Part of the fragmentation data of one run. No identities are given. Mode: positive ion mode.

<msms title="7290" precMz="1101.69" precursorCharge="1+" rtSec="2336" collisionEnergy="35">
<MZ>339.23 485.21 486.21 504.29 607.27 647.20 665.24 891.48 1043.42 1083.60</MZ>
<i>0.05 0.16 0.09 0.05 0.14 0.25 1.00 0.05 0.17 0.17</i>
</msms>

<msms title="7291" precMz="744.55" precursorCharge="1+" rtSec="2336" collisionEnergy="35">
<MZ>603.42</MZ>
<i>1.00</i>
</msms>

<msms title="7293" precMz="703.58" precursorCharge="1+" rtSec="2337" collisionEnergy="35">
<MZ>560.45 578.53 626.41 685.39</MZ>
<i>0.09 0.65 0.06 1.00</i>
</msms>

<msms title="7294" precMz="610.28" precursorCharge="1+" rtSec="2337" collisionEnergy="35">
<MZ>195.19 365.28 368.12 397.19 398.22 436.11 448.20 449.27 577.23 578.31</MZ>
<i>0.18 0.15 0.11 1.00 0.24 0.15 0.95 0.23 0.26 0.09</i>
</msms>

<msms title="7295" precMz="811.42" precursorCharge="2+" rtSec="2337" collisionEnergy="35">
<MZ>665.80 666.50 679.75 680.46 722.62 736.29 736.97 788.08 1164.50 1165.52</MZ>
<i>0.19 0.22 0.59 0.68 0.35 0.92 1.00 0.27 0.33 0.24</i>
</msms>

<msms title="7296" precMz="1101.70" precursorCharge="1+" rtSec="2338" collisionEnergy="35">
<MZ>339.15 485.23 486.15 607.27 647.32 665.20 891.36 988.41 1043.37 1083.50</MZ>
<i>0.05 0.20 0.07 0.11 0.31 1.00 0.05 0.05 0.20 0.27</i>
</msms>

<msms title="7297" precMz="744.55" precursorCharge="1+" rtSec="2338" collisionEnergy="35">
<MZ>603.42</MZ>
<i>1.00</i>
</msms>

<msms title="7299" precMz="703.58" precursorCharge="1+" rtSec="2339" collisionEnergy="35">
<MZ>560.40 578.45 626.37 685.39</MZ>
<i>0.08 0.56 0.07 1.00</i>
</msms>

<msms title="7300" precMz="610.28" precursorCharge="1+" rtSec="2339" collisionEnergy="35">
<MZ>195.13 236.12 365.22 368.20 397.19 398.29 436.15 448.18 449.18 577.28</MZ>
<i>0.16 0.08 0.15 0.10 0.90 0.22 0.11 1.00 0.21 0.22</i>
</msms>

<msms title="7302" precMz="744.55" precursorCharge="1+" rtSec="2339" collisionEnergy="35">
<MZ>603.39</MZ>
<i>1.00</i>
</msms>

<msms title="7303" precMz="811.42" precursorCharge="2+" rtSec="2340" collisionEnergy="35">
<MZ>665.83 666.47 680.05 680.80 722.56 736.56 737.47 1164.49 1165.47 1221.42</MZ>
<i>0.12 0.14 0.65 0.09 0.17 1.00 0.16 0.20 0.15 0.09</i>
</msms>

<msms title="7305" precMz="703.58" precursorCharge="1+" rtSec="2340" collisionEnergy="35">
<MZ>560.53 578.56 626.17 685.43</MZ>
<i>0.09 0.64 0.08 1.00</i>
</msms>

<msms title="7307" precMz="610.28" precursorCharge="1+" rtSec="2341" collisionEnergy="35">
<MZ>195.08 236.18 365.19 368.20 397.22 398.22 436.14 448.20 449.20 577.27</MZ>
<i>0.19 0.10 0.16 0.10 0.98 0.25 0.12 1.00 0.23 0.23</i>
</msms>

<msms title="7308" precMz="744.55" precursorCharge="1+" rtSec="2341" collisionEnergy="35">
<MZ>603.40</MZ>
<i>1.00</i>
</msms>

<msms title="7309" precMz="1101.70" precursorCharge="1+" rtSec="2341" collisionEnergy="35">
<MZ>339.14 485.26 486.25 504.20 607.29 647.24 665.23 891.39 1043.36 1083.58</MZ>
<i>0.07 0.14 0.08 0.06 0.14 0.25 1.00 0.06 0.19 0.21</i>
</msms>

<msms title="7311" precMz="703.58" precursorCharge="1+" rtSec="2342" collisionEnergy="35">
<MZ>560.43 578.55 626.27 684.66 685.45</MZ>
<i>0.07 0.60 0.05 0.05 1.00</i>
</msms>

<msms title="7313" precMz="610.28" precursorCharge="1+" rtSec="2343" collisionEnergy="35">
<MZ>195.08 365.21 368.23 397.23 398.31 436.07 448.18 449.22 577.24 578.31</MZ>
<i>0.17 0.13 0.10 0.96 0.22 0.13 1.00 0.20 0.21 0.10</i>
</msms>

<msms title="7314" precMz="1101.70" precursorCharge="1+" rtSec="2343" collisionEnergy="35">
<MZ>339.15 485.27 486.25 607.29 647.27 665.30 891.37 892.43 1043.20 1083.50</MZ>
<i>0.08 0.13 0.08 0.12 0.30 1.00 0.07 0.07 0.22 0.21</i>
</msms>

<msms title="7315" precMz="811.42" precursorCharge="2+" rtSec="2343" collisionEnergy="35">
<MZ>666.07 679.75 680.41 722.46 723.11 736.29 736.98 788.51 1164.41 1165.46</MZ>
<i>0.32 0.42 0.64 0.15 0.17 0.79 1.00 0.19 0.28 0.23</i>
</msms>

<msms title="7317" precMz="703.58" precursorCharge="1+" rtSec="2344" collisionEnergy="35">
<MZ>560.49 578.53 626.22 685.44</MZ>
<i>0.10 0.59 0.07 1.00</i>
</msms>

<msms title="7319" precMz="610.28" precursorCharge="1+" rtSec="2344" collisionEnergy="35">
<MZ>195.13 236.14 365.24 368.15 397.22 398.22 436.08 448.23 449.20 577.19</MZ>
<i>0.18 0.09 0.14 0.10 1.00 0.21 0.15 1.00 0.21 0.23</i>
</msms>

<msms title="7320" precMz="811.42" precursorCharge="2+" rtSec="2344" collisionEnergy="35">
<MZ>665.79 666.48 680.04 680.95 722.67 736.56 737.41 788.02 1164.49 1165.50</MZ>
<i>0.12 0.13 0.68 0.09 0.16 1.00 0.13 0.14 0.19 0.13</i>
</msms>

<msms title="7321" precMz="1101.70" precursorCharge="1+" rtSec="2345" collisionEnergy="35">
<MZ>339.24 485.27 486.26 504.26 607.23 647.23 665.18 892.15 1043.51 1083.53</MZ>
<i>0.10 0.19 0.09 0.06 0.12 0.29 1.00 0.07 0.14 0.24</i>
</msms>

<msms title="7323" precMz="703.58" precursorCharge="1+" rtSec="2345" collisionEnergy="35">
<MZ>560.42 578.43 613.52 626.03 685.32</MZ>
<i>0.13 0.54 0.03 0.04 1.00</i>
</msms>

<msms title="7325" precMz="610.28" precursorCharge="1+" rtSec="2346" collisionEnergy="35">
<MZ>195.11 236.16 365.25 368.21 397.23 398.21 436.21 448.20 449.22 577.18</MZ>
<i>0.18 0.09 0.13 0.10 0.93 0.23 0.12 1.00 0.22 0.21</i>
</msms>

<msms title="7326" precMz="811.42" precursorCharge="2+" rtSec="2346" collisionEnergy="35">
<MZ>666.12 679.71 680.50 722.62 736.55 737.44 788.04 1164.46 1165.44 1221.48</MZ>
<i>0.19 0.33 0.43 0.17 1.00 0.16 0.16 0.20 0.13 0.09</i>
</msms>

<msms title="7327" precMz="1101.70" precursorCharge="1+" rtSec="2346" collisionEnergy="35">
<MZ>339.19 485.26 486.29 607.23 647.29 665.27 891.32 892.43 1043.45 1083.51</MZ>
<i>0.06 0.14 0.09 0.11 0.29 1.00 0.05 0.05 0.18 0.26</i>
</msms>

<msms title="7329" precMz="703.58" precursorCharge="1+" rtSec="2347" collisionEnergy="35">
<MZ>540.20 560.50 564.59 578.45 626.19 685.38</MZ>
<i>0.04 0.06 0.03 0.68 0.06 1.00</i>
</msms>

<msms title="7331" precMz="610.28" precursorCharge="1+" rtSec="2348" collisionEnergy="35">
<MZ>195.12 236.14 365.24 368.16 397.21 398.30 436.11 448.16 449.28 577.22</MZ>
<i>0.19 0.09 0.13 0.10 0.94 0.22 0.13 1.00 0.24 0.23</i>
</msms>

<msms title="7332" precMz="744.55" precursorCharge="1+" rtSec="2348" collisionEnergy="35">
<MZ>603.40</MZ>
<i>1.00</i>
</msms>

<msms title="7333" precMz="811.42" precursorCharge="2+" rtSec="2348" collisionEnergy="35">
<MZ>665.73 666.47 679.74 680.42 723.01 736.58 737.46 788.53 1164.45 1165.51</MZ>
<i>0.11 0.17 0.37 0.44 0.15 1.00 0.18 0.10 0.18 0.17</i>
</msms>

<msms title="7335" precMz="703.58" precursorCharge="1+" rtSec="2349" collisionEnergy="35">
<MZ>560.45 564.57 578.42 626.31 685.35</MZ>
<i>0.06 0.05 0.62 0.06 1.00</i>
</msms>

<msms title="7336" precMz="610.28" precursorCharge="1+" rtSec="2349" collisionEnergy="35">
<MZ>195.10 365.20 368.19 397.23 398.25 436.17 448.17 449.33 577.21 578.36</MZ>
<i>0.17 0.14 0.10 0.94 0.25 0.10 1.00 0.23 0.22 0.08</i>
</msms>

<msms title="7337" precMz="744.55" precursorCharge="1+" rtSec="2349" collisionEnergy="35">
<MZ>603.45</MZ>
<i>1.00</i>
</msms>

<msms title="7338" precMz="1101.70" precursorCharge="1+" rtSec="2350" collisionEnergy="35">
<MZ>339.22 485.28 486.32 607.35 647.29 665.19 892.20 970.44 1043.43 1083.47</MZ>
<i>0.06 0.17 0.07 0.11 0.30 1.00 0.05 0.05 0.18 0.20</i>
</msms>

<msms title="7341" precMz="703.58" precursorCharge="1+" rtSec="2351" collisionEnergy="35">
<MZ>540.37 541.53 560.54 578.52 626.44 685.34</MZ>
<i>0.03 0.05 0.05 0.73 0.07 1.00</i>
</msms>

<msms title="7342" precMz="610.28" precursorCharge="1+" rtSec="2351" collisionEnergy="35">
<MZ>195.10 236.16 365.23 368.15 397.20 398.29 436.04 448.21 449.23 577.28</MZ>
<i>0.17 0.09 0.14 0.11 1.00 0.25 0.14 0.97 0.23 0.22</i>
</msms>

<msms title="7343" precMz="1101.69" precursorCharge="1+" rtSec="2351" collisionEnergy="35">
<MZ>485.30 486.17 504.20 514.25 607.21 647.25 665.32 892.44 1043.45 1083.58</MZ>
<i>0.21 0.09 0.06 0.05 0.11 0.31 1.00 0.07 0.13 0.24</i>
</msms>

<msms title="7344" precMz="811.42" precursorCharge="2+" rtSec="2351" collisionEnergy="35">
<MZ>666.04 680.05 680.95 722.98 736.55 737.40 788.03 1164.48 1165.51 1221.50</MZ>
<i>0.25 0.80 0.12 0.16 1.00 0.22 0.16 0.22 0.16 0.13</i>
</msms>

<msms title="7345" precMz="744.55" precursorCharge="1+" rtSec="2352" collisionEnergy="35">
<MZ>603.38</MZ>
<i>1.00</i>
</msms>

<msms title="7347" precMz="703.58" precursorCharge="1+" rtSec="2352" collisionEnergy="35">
<MZ>560.32 578.52 626.29 684.70 685.32</MZ>
<i>0.06 0.58 0.07 0.07 1.00</i>
</msms>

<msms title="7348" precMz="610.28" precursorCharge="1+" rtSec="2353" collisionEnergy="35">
<MZ>195.12 236.21 365.20 368.19 397.19 398.29 436.19 448.15 449.17 577.22</MZ>
<i>0.19 0.09 0.13 0.10 1.00 0.21 0.11 0.92 0.22 0.22</i>
</msms>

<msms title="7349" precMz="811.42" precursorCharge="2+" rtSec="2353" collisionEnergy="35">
<MZ>665.79 666.48 679.79 680.48 723.01 736.61 737.48 788.53 1164.42 1165.43</MZ>
<i>0.14 0.21 0.30 0.58 0.17 1.00 0.20 0.12 0.19 0.21</i>
</msms>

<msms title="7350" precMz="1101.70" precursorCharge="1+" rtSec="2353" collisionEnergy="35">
<MZ>339.12 485.24 486.13 504.24 607.22 647.23 665.16 892.24 1043.46 1083.53</MZ>
<i>0.07 0.16 0.10 0.06 0.12 0.27 1.00 0.07 0.11 0.28</i>
</msms>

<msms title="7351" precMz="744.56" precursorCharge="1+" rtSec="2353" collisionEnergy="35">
<MZ>603.45</MZ>
<i>1.00</i>
</msms>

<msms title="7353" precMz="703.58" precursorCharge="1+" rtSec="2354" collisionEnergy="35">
<MZ>541.47 560.38 578.47 626.11 685.37</MZ>
<i>0.04 0.06 0.56 0.10 1.00</i>
</msms>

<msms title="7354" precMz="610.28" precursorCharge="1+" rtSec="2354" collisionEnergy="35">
<MZ>195.15 365.22 368.14 397.20 398.21 436.03 448.17 449.15 577.24 578.26</MZ>
<i>0.17 0.13 0.11 0.94 0.24 0.12 1.00 0.24 0.22 0.10</i>
</msms>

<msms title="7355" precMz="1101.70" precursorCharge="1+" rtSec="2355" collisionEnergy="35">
<MZ>339.21 485.29 486.27 504.19 607.16 647.33 665.20 892.27 1043.36 1083.52</MZ>
<i>0.06 0.17 0.10 0.06 0.12 0.29 1.00 0.07 0.20 0.20</i>
</msms>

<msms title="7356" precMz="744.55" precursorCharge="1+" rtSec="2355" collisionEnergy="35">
<MZ>603.39</MZ>
<i>1.00</i>
</msms>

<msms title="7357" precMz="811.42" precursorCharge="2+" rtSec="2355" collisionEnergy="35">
<MZ>665.78 666.52 679.72 680.45 722.57 736.26 737.01 788.10 1164.46 1165.52</MZ>
<i>0.21 0.25 0.45 0.64 0.26 0.74 1.00 0.23 0.29 0.26</i>
</msms>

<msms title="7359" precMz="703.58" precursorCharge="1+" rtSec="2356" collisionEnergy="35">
<MZ>560.56 578.52 625.89 685.37</MZ>
<i>0.05 0.67 0.03 1.00</i>
</msms>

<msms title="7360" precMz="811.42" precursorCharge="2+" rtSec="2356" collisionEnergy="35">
<MZ>665.82 666.52 680.03 722.34 736.30 736.98 788.13 1164.46 1165.50 1221.51</MZ>
<i>0.21 0.24 0.98 0.20 0.88 1.00 0.23 0.34 0.24 0.19</i>
</msms>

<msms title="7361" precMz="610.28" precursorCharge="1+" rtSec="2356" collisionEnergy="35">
<MZ>195.10 365.23 368.12 397.15 398.28 436.07 448.18 449.16 577.20 578.22</MZ>
<i>0.18 0.14 0.11 0.98 0.22 0.13 1.00 0.22 0.21 0.10</i>
</msms>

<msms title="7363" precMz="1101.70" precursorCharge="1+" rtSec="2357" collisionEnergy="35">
<MZ>339.13 485.26 486.20 607.25 647.18 665.32 891.50 892.31 1043.39 1083.57</MZ>
<i>0.08 0.16 0.09 0.12 0.32 1.00 0.07 0.05 0.20 0.25</i>
</msms>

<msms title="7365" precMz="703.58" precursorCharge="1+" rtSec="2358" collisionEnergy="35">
<MZ>560.57 578.44 626.59 685.29</MZ>
<i>0.05 0.66 0.07 1.00</i>
</msms>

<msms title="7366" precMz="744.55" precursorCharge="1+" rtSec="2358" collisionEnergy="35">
<MZ>603.45</MZ>
<i>1.00</i>
</msms>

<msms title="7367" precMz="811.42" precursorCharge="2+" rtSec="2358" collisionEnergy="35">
<MZ>665.72 666.50 679.78 680.39 723.01 736.58 737.42 788.12 1164.45 1165.49</MZ>
<i>0.13 0.14 0.33 0.49 0.15 1.00 0.15 0.17 0.17 0.16</i>
</msms>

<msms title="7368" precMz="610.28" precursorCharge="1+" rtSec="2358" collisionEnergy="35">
<MZ>195.13 236.17 365.22 368.20 397.21 398.22 436.23 448.19 449.30 577.22</MZ>
<i>0.18 0.09 0.12 0.10 0.89 0.23 0.12 1.00 0.21 0.20</i>
</msms>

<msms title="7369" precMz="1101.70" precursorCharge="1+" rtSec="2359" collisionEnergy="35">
<MZ>339.27 485.28 486.25 504.16 607.16 647.35 665.24 988.32 1043.29 1083.57</MZ>
<i>0.05 0.18 0.09 0.05 0.11 0.27 1.00 0.05 0.20 0.22</i>
</msms>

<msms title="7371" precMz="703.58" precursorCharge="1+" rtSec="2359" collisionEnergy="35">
<MZ>560.54 578.52 626.48 685.39</MZ>
<i>0.05 0.54 0.09 1.00</i>
</msms>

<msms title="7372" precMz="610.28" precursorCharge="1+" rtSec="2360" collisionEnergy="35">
<MZ>195.14 236.16 365.22 397.22 398.25 436.16 448.23 449.18 577.21 578.21</MZ>
<i>0.17 0.10 0.14 0.95 0.23 0.13 1.00 0.23 0.24 0.09</i>
</msms>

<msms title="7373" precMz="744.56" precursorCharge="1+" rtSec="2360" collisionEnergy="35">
<MZ>603.42</MZ>
<i>1.00</i>
</msms>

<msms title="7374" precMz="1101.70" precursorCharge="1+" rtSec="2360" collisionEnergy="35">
<MZ>339.21 485.25 486.20 504.20 607.26 647.28 665.21 892.19 1043.40 1083.59</MZ>
<i>0.06 0.18 0.09 0.06 0.12 0.26 1.00 0.06 0.19 0.22</i>
</msms>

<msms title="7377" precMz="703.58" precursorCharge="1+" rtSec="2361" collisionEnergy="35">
<MZ>560.34 578.59 626.07 684.80 685.40</MZ>
<i>0.03 0.64 0.08 0.06 1.00</i>
</msms>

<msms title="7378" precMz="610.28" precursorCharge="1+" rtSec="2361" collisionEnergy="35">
<MZ>195.14 236.14 365.18 368.13 397.18 398.20 436.11 448.12 449.17 577.23</MZ>
<i>0.18 0.09 0.14 0.11 0.94 0.22 0.12 1.00 0.26 0.24</i>
</msms>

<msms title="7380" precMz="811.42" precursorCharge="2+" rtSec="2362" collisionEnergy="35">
<MZ>666.16 679.74 680.48 722.65 736.59 737.52 788.13 1065.38 1164.44 1165.48</MZ>
<i>0.26 0.34 0.55 0.22 1.00 0.19 0.17 0.11 0.18 0.15</i>
</msms>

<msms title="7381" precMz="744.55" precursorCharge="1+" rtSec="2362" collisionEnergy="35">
<MZ>603.44</MZ>
<i>1.00</i>
</msms>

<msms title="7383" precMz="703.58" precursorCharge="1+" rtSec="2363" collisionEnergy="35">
<MZ>560.48 578.40 626.22 684.74 685.46</MZ>
<i>0.05 0.79 0.15 0.08 1.00</i>
</msms>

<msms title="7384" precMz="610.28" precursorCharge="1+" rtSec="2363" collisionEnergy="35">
<MZ>195.21 236.14 365.18 368.16 397.21 398.21 436.16 448.19 449.17 577.21</MZ>
<i>0.17 0.09 0.13 0.12 0.96 0.22 0.11 1.00 0.24 0.19</i>
</msms>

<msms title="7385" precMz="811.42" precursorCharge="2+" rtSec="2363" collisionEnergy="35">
<MZ>666.08 680.05 680.94 722.56 736.51 737.43 788.46 1065.47 1164.47 1165.50</MZ>
<i>0.26 0.80 0.12 0.22 1.00 0.25 0.17 0.11 0.28 0.14</i>
</msms>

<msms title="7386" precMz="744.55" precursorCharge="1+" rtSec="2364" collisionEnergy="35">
<MZ>603.37</MZ>
<i>1.00</i>
</msms>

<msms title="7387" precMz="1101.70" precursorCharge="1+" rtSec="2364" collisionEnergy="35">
<MZ>339.31 485.23 486.30 504.26 607.32 647.26 665.33 892.31 1043.39 1083.48</MZ>
<i>0.06 0.18 0.10 0.05 0.13 0.33 1.00 0.05 0.16 0.22</i>
</msms>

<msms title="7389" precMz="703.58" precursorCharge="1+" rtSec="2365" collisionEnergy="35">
<MZ>560.49 578.44 626.22 684.03 685.38</MZ>
<i>0.10 0.59 0.12 0.03 1.00</i>
</msms>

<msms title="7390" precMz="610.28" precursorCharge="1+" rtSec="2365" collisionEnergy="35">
<MZ>195.14 236.18 365.25 368.18 397.24 398.20 436.14 448.19 449.29 577.25</MZ>
<i>0.18 0.11 0.16 0.11 1.00 0.27 0.13 1.00 0.26 0.23</i>
</msms>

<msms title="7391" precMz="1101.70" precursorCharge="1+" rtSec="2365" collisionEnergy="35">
<MZ>485.34 486.19 504.35 607.25 647.26 665.22 892.35 988.41 1043.42 1083.56</MZ>
<i>0.16 0.08 0.04 0.10 0.30 1.00 0.05 0.05 0.17 0.29</i>
</msms>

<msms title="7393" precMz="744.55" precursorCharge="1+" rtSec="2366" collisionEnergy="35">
<MZ>603.41</MZ>
<i>1.00</i>
</msms>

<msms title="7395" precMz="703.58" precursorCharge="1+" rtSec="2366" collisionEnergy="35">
<MZ>560.32 578.47 626.29 685.28</MZ>
<i>0.04 0.48 0.08 1.00</i>
</msms>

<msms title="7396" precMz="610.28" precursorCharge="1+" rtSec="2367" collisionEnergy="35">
<MZ>195.08 365.22 368.20 397.25 398.21 436.15 448.19 449.29 577.24 578.34</MZ>
<i>0.18 0.13 0.10 0.94 0.25 0.11 1.00 0.24 0.25 0.10</i>
</msms>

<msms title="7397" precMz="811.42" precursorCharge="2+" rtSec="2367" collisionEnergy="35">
<MZ>665.76 666.52 680.05 723.05 736.32 736.93 788.52 1164.46 1165.50 1222.41</MZ>
<i>0.17 0.24 0.91 0.16 0.59 1.00 0.17 0.26 0.20 0.15</i>
</msms>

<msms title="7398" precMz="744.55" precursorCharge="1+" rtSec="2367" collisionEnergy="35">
<MZ>603.41</MZ>
<i>1.00</i>
</msms>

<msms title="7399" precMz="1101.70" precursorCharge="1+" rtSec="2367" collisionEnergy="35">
<MZ>339.10 485.31 486.27 504.22 607.21 647.25 665.34 891.24 1043.38 1083.56</MZ>
<i>0.07 0.14 0.10 0.07 0.10 0.30 1.00 0.08 0.25 0.26</i>
</msms>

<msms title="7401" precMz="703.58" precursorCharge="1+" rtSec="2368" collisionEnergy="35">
<MZ>578.39 626.33 685.38</MZ>
<i>0.52 0.07 1.00</i>
</msms>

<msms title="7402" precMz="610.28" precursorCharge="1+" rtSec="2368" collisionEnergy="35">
<MZ>195.15 236.12 365.19 368.14 397.15 398.29 436.09 448.15 449.16 577.22</MZ>
<i>0.18 0.10 0.13 0.11 0.99 0.22 0.14 1.00 0.23 0.26</i>
</msms>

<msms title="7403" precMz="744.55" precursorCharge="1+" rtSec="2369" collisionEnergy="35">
<MZ>603.40</MZ>
<i>1.00</i>
</msms>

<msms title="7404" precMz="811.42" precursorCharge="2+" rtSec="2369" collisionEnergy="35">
<MZ>666.45 680.07 680.99 723.03 736.59 737.41 788.52 793.66 1164.48 1165.51</MZ>
<i>0.20 0.73 0.14 0.15 1.00 0.26 0.13 0.10 0.19 0.19</i>
</msms>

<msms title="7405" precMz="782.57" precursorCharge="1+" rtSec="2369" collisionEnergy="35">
<MZ>355.35 502.56 504.29 518.12 520.19 599.53 627.64 641.43 651.42 708.76</MZ>
<i>0.26 0.11 0.13 0.08 0.14 0.15 0.08 1.00 0.09 0.07</i>
</msms>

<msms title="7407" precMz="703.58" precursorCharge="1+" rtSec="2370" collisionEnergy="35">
<MZ>560.48 578.46 626.07 685.36</MZ>
<i>0.09 0.82 0.15 1.00</i>
</msms>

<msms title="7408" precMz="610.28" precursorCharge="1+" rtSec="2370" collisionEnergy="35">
<MZ>195.16 365.24 368.21 397.21 398.22 436.06 448.19 449.22 577.20 578.21</MZ>
<i>0.18 0.14 0.10 0.93 0.24 0.14 1.00 0.26 0.22 0.10</i>
</msms>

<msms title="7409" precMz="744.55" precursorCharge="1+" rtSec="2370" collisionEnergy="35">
<MZ>603.41</MZ>
<i>1.00</i>
</msms>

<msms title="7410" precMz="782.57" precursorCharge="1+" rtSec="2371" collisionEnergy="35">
<MZ>357.03 479.00 500.16 502.27 504.16 599.21 641.51 684.68 722.60 723.29</MZ>
<i>0.06 0.05 0.13 0.09 0.06 0.07 1.00 0.06 0.06 0.06</i>
</msms>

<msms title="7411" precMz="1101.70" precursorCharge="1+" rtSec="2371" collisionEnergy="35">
<MZ>339.19 485.34 486.26 607.28 647.27 664.71 665.35 892.28 1043.30 1083.63</MZ>
<i>0.07 0.17 0.09 0.14 0.31 0.10 1.00 0.07 0.19 0.28</i>
</msms>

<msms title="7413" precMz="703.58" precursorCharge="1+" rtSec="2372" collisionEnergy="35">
<MZ>560.46 578.53 684.80 685.44</MZ>
<i>0.05 0.79 0.11 1.00</i>
</msms>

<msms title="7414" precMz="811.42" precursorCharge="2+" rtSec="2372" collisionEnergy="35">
<MZ>665.82 666.47 679.76 680.47 736.57 737.44 788.42 1065.43 1164.42 1165.46</MZ>
<i>0.12 0.17 0.38 0.46 1.00 0.15 0.12 0.12 0.19 0.17</i>
</msms>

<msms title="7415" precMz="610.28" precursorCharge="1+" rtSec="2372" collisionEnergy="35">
<MZ>195.14 236.19 365.19 368.16 397.20 398.18 436.12 448.19 449.22 577.22</MZ>
<i>0.17 0.10 0.14 0.11 0.97 0.24 0.13 1.00 0.22 0.27</i>
</msms>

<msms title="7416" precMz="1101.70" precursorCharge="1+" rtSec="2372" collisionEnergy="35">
<MZ>339.22 485.29 486.18 504.27 607.36 647.22 665.20 891.41 1043.35 1083.55</MZ>
<i>0.08 0.15 0.10 0.06 0.13 0.25 1.00 0.07 0.17 0.23</i>
</msms>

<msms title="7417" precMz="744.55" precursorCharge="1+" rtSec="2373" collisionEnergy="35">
<MZ>603.39</MZ>
<i>1.00</i>
</msms>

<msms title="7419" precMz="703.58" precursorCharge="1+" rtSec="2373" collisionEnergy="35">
<MZ>578.49 626.52 685.41</MZ>
<i>0.50 0.04 1.00</i>
</msms>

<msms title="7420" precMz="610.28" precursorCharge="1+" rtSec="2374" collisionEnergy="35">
<MZ>195.16 365.21 368.24 397.19 398.21 436.15 448.18 449.25 577.24 578.24</MZ>
<i>0.17 0.15 0.10 0.97 0.22 0.11 1.00 0.22 0.24 0.09</i>
</msms>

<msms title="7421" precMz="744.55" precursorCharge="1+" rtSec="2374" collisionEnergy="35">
<MZ>603.39</MZ>
<i>1.00</i>
</msms>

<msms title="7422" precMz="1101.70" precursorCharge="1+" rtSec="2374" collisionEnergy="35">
<MZ>339.25 485.31 486.24 607.23 647.26 665.22 891.45 892.35 1043.28 1083.61</MZ>
<i>0.07 0.14 0.06 0.10 0.29 1.00 0.06 0.05 0.24 0.30</i>
</msms>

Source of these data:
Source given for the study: Spinacia oleracea
Mass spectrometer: LTQ-FT (Thermo Fisher Scientific)
Run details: organism: Spinacia oleracea; tissue: leaf; cultivar: Wasesaradaakari; treatment: normal film
